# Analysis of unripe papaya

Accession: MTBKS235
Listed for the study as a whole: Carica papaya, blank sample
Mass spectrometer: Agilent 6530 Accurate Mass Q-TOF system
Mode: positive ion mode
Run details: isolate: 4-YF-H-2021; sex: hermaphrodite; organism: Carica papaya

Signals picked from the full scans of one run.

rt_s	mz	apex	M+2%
1899	239.128	3.2e3	-
1902	923.012	1.0e4	-
1904	121.139	4.1e3	-
1906	358.368	1.8e5	3
1907	121.051	8.7e4	-
1907	922.010	5.3e4	-
1915	314.341	5.3e3	-
1926	121.139	4.4e3	-
1927	163.075	6.9e3	-
1928	121.051	9.0e4	-
1928	922.010	5.2e4	-
1928	343.154	3.7e3	-
1934	326.377	8.2e3	-
1940	468.388	3.2e3	-
1940	372.346	3.7e3	-
1945	121.139	4.4e3	-
1949	228.231	7.2e3	-
1950	121.051	1.1e5	-
1950	922.010	5.9e4	-
1953	273.185	3.2e3	-
1954	239.128	3.4e3	-
1954	424.361	3.1e3	-
1954	121.139	4.5e3	-
1955	340.393	7.3e3	-
1955	226.097	6.7e3	-
1961	279.159	4.7e4	-
1961	149.023	2.9e4	-
1961	205.085	1.6e4	-
1961	301.141	4.8e3	-
1966	321.166	5.8e3	-
1968	121.139	4.8e3	-
1972	121.051	9.6e4	-
1972	922.010	5.4e4	4
1979	121.139	4.9e3	-
1989	121.139	5.4e3	-
1994	121.051	1.0e5	-
1994	922.010	5.2e4	5
1995	261.109	4.2e3	-
1996	254.247	3.4e3	-
1998	312.362	1.4e4	-
1999	923.012	1.0e4	-
2001	313.365	3.2e3	-
2006	600.467	3.2e3	-
2013	556.441	4.4e3	-
2014	386.397	4.2e3	-
2014	369.125	4.0e3	-
2015	121.051	1.1e5	-
2015	922.010	5.5e4	-
2021	512.415	6.4e3	-
2026	239.129	3.6e3	-
2028	468.388	8.0e3	-
2031	122.053	9.5e3	-
2035	424.362	1.0e4	-
2036	425.363	3.6e3	-
2036	441.188	4.0e3	-
2037	121.051	1.2e5	-
2037	922.010	5.3e4	4
2038	403.232	3.8e4	5
2038	425.214	1.6e4	-
2038	329.159	7.6e3	-
2041	380.336	1.0e4	-
2042	363.309	4.2e3	-
2044	319.283	5.9e3	-
2044	336.310	1.0e4	-
2046	199.168	8.3e3	-
2047	304.247	3.2e3	-
2047	111.116	4.5e3	-
2048	300.289	3.1e3	-
2048	292.284	3.6e3	-
2049	275.258	5.2e3	-
2058	121.051	1.1e5	-
2058	922.010	5.6e4	-
2060	239.129	3.5e3	-
2061	130.159	3.2e3	-
2063	422.346	4.0e3	-
2064	427.303	8.9e3	-
2065	387.310	4.7e3	-
2065	239.128	3.1e3	-
2073	261.110	3.3e3	-
2080	121.051	1.4e5	-
2080	922.010	5.4e4	-
2081	340.393	6.5e3	-
2088	368.424	1.5e4	-
2088	239.129	3.3e3	-
2089	369.427	4.7e3	-
2091	440.358	3.2e3	-
2092	433.330	6.9e3	-
2092	473.323	3.4e3	-
2102	121.051	1.4e5	-
2102	922.010	5.1e4	4
2111	256.264	3.7e3	-
2114	256.263	8.4e3	-
2122	121.051	1.4e5	-
2122	922.010	5.5e4	-
2122	398.232	4.8e3	-
2124	419.315	4.6e3	-
2124	101.071	1.5e4	-
2143	122.053	9.7e3	-
2145	922.010	5.4e4	-
2145	121.051	1.4e5	-
